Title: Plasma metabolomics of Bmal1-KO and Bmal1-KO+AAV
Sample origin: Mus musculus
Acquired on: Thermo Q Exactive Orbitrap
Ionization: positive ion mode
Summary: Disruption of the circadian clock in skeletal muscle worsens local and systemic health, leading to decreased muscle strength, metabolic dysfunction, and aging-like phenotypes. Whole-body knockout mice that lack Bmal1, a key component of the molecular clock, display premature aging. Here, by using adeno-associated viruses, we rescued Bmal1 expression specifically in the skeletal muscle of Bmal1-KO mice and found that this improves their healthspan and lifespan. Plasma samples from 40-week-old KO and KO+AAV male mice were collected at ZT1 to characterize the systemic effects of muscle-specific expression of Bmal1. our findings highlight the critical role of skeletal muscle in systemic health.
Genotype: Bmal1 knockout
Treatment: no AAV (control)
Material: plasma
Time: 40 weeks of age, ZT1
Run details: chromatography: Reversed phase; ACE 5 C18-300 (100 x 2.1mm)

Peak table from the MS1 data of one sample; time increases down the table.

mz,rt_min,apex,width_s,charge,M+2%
148.977,7.89,3.7e5,55,-,-
122.547,7.89,2.8e5,1,-,-
225.123,7.89,9.4e4,3,-,-
190.049,7.90,4.3e5,3,1,-
264.141,7.91,4.8e5,2,1,-
261.122,7.91,3.1e5,2,1,-
185.128,7.92,2.1e5,2,-,-
388.253,7.92,4.2e5,2,1,4
371.227,7.92,9.4e4,3,1,-
88.024,7.96,2.7e5,54,-,-
185.164,7.98,9.5e4,2,-,-
263.138,7.99,1.4e5,4,-,-
148.039,7.99,1.1e5,3,-,-
287.160,8.00,2.3e5,3,2,-
254.101,8.00,2.0e5,3,1,-
101.024,8.01,1.1e5,2,-,-
129.055,8.02,2.0e5,3,1,-
185.080,8.02,1.1e5,3,-,-
130.159,8.03,7.7e5,3,1,-
228.062,8.03,7.0e5,3,1,-
146.060,8.03,5.9e5,3,1,-
244.036,8.03,1.6e5,3,1,-
206.081,8.03,1.3e5,3,1,-
208.060,8.04,1.9e5,2,1,-
432.279,8.07,3.1e5,2,1,-
360.068,8.07,2.8e5,2,1,-
83.536,8.07,1.2e5,142,-,-
164.034,8.08,2.0e5,2,1,-
125.060,8.08,1.6e5,7,1,-
390.193,8.08,1.0e5,2,2,-
143.070,8.08,1.7e5,4,-,-
757.398,8.08,1.4e5,3,1,12
171.065,8.08,1.1e5,3,-,-
779.380,8.08,8.6e4,3,1,-
229.100,8.09,1.7e5,2,1,-
197.128,8.09,1.5e5,2,-,-
116.071,8.09,1.4e5,11,-,-
241.118,8.09,9.2e4,2,-,-
185.128,8.09,2.0e5,2,1,-
168.562,8.10,2.0e5,2,2,-
257.147,8.10,1.0e5,5,-,-
180.070,8.10,1.8e5,2,2,-
407.191,8.11,6.5e5,3,1,-
189.148,8.11,1.8e5,11,-,-
197.100,8.11,1.5e5,2,-,-
127.112,8.11,4.7e5,3,1,-
211.130,8.11,1.4e5,11,-,-
185.080,8.13,1.2e5,3,-,-
173.153,8.13,8.7e4,3,-,-
208.060,8.13,4.3e5,3,1,-
122.547,8.13,2.7e5,1,-,-
216.138,8.13,9.8e4,2,1,17
361.111,8.13,9.4e4,2,1,-
88.076,8.16,3.4e5,226,-,-
162.054,8.16,2.1e5,3,1,-
81.521,8.16,1.8e5,44,-,-
327.139,8.16,9.4e4,3,-,-
192.105,8.16,9.2e4,2,-,-
224.029,8.16,8.9e4,3,-,-
202.047,8.17,5.5e5,2,1,-
118.065,8.17,1.6e5,3,-,-
196.039,8.17,1.2e5,2,-,-
226.143,8.18,1.4e5,2,1,-
263.102,8.18,2.9e5,3,1,-
227.127,8.18,2.1e5,3,1,-
246.169,8.20,7.4e5,3,1,-
377.144,8.21,4.9e5,2,1,3
476.305,8.21,2.3e5,2,1,-
176.037,8.21,4.9e5,3,1,5
265.154,8.21,2.2e5,2,1,6
224.040,8.21,1.9e5,3,-,-
134.027,8.21,1.2e5,3,-,-
172.096,8.22,2.0e5,3,1,-
242.011,8.22,1.2e5,3,1,-
275.105,8.26,1.9e5,3,1,-
264.053,8.26,1.1e5,3,1,-
269.008,8.26,9.2e4,3,-,-
174.112,8.28,4.9e5,3,1,-
128.107,8.28,3.6e5,3,1,-
156.102,8.28,1.4e5,3,-,-
263.138,8.29,1.7e5,3,1,-
245.185,8.29,1.2e5,2,1,-
226.143,8.30,2.9e5,2,1,-
122.547,8.30,2.4e5,1,-,-
275.138,8.31,9.8e4,2,1,-
132.044,8.31,5.9e5,3,1,-
133.052,8.31,5.2e5,3,-,-
265.096,8.31,2.6e5,2,1,-
257.980,8.31,1.8e5,4,1,-
292.989,8.31,9.2e4,3,-,-
261.086,8.31,8.8e4,3,1,-
311.000,8.31,8.5e4,4,-,-
144.080,8.31,8.4e5,2,1,3
146.093,8.31,4.7e5,3,1,-
362.083,8.31,2.8e5,2,1,-
171.138,8.31,2.7e5,3,1,-
334.016,8.31,1.1e5,3,1,-
247.086,8.31,9.5e4,2,1,-
520.332,8.32,1.2e5,3,1,-
171.091,8.32,8.8e4,2,-,-
306.136,8.33,1.4e5,2,1,-
146.060,8.33,9.3e4,3,-,-
261.005,8.34,8.9e4,3,-,-
219.112,8.35,9.3e4,3,-,-
420.579,8.36,9.6e4,6,3,-
318.167,8.37,1.9e5,3,3,-
244.027,8.37,1.2e5,2,1,-
319.138,8.38,1.6e5,2,1,-
167.106,8.38,8.3e5,3,1,-
225.109,8.38,4.0e5,3,1,-
149.096,8.38,2.2e5,2,1,-
397.714,8.38,1.5e5,6,2,-
107.086,8.38,8.9e4,4,-,-
185.117,8.39,4.0e5,3,1,-
203.127,8.39,3.8e5,2,1,-
276.126,8.39,1.6e5,2,1,-
121.101,8.39,1.4e5,3,1,-
169.086,8.40,1.8e5,10,1,-
397.965,8.40,1.2e5,6,-,-
211.143,8.41,3.2e5,2,1,27
180.065,8.41,2.6e5,3,1,-
192.065,8.41,2.9e5,2,1,-
564.358,8.42,8.6e4,2,1,-
279.133,8.42,3.4e5,2,1,-
234.131,8.45,2.2e5,3,1,-
170.117,8.46,1.8e5,3,1,-
188.128,8.46,1.1e5,3,-,-
132.102,8.47,7.1e5,3,1,-
156.102,8.47,6.7e5,3,1,-
196.094,8.47,3.6e5,3,1,-
86.097,8.47,2.2e5,3,1,-
202.144,8.49,1.2e5,3,-,-
230.024,8.50,2.3e5,2,1,-
208.042,8.50,2.0e5,2,1,-
120.081,8.50,8.6e4,3,-,-
146.036,8.50,2.8e5,3,-,-
76.040,8.51,4.3e5,3,-,-
91.054,8.51,3.9e5,3,1,-
176.070,8.51,2.4e5,2,1,-
239.138,8.51,1.9e5,2,1,-
157.544,8.52,1.9e5,3,2,-
137.031,8.52,1.3e5,3,-,-
149.555,8.52,9.1e4,3,-,-
334.139,8.52,4.9e5,2,1,4
206.084,8.52,8.3e5,3,1,5
122.027,8.52,1.7e5,3,-,-
236.055,8.55,1.2e5,3,1,-
416.249,8.55,1.2e5,2,1,-
192.065,8.56,1.2e5,3,1,-
497.133,8.56,3.7e5,3,1,8
419.727,8.57,1.1e5,2,2,-
204.123,8.57,1.9e5,3,1,-
226.143,8.57,1.3e5,2,1,-
218.139,8.58,2.0e5,2,2,-
81.070,8.58,1.5e5,5,-,-
137.132,8.59,7.4e5,4,1,-
122.547,8.59,2.6e5,1,-,-
127.112,8.60,6.5e5,3,1,-
137.059,8.60,9.8e4,4,-,-
213.112,8.61,1.2e5,5,1,-
258.169,8.62,1.5e5,6,1,-
211.143,8.62,8.7e5,2,1,-
174.112,8.62,2.0e5,3,1,-
235.093,8.62,1.7e5,7,1,-
172.133,8.62,8.7e4,11,-,-
206.084,8.63,2.5e5,3,1,-
326.188,8.63,1.4e5,3,2,-
194.115,8.64,1.1e5,10,-,-
100.033,8.64,9.5e4,141,-,-
230.138,8.64,1.1e5,6,-,-
273.166,8.64,9.0e4,5,1,-
251.185,8.65,8.7e4,5,-,-
204.123,8.66,3.8e5,3,1,-
271.114,8.66,1.0e5,9,1,-
209.128,8.67,1.2e5,3,1,-
146.060,8.67,2.1e5,3,1,-
214.047,8.67,1.1e5,3,-,-
174.055,8.68,1.9e5,3,1,-
268.662,8.68,1.6e5,3,2,-
81.521,8.68,2.1e5,2,-,-
145.122,8.68,1.6e5,9,-,-
127.075,8.69,1.7e5,93,-,-
319.186,8.71,8.5e5,2,2,-
431.096,8.71,1.2e5,3,1,-
270.169,8.71,1.2e5,2,1,-
171.065,8.72,1.4e5,3,-,-
153.054,8.73,1.8e5,3,1,-
441.737,8.73,1.1e5,2,2,-
138.013,8.74,2.1e5,3,-,-
149.521,8.74,2.1e5,3,-,-
88.040,8.74,6.7e5,3,1,-
132.029,8.74,5.6e5,3,1,-
160.024,8.74,4.4e5,3,1,-
200.016,8.74,2.7e5,2,-,-
232.985,8.74,1.8e5,4,1,-
390.115,8.74,1.7e5,2,1,-
74.024,8.74,1.6e5,3,-,-
309.021,8.74,1.1e5,3,1,-
206.081,8.74,1.0e5,3,-,-
130.024,8.74,8.9e4,3,-,-
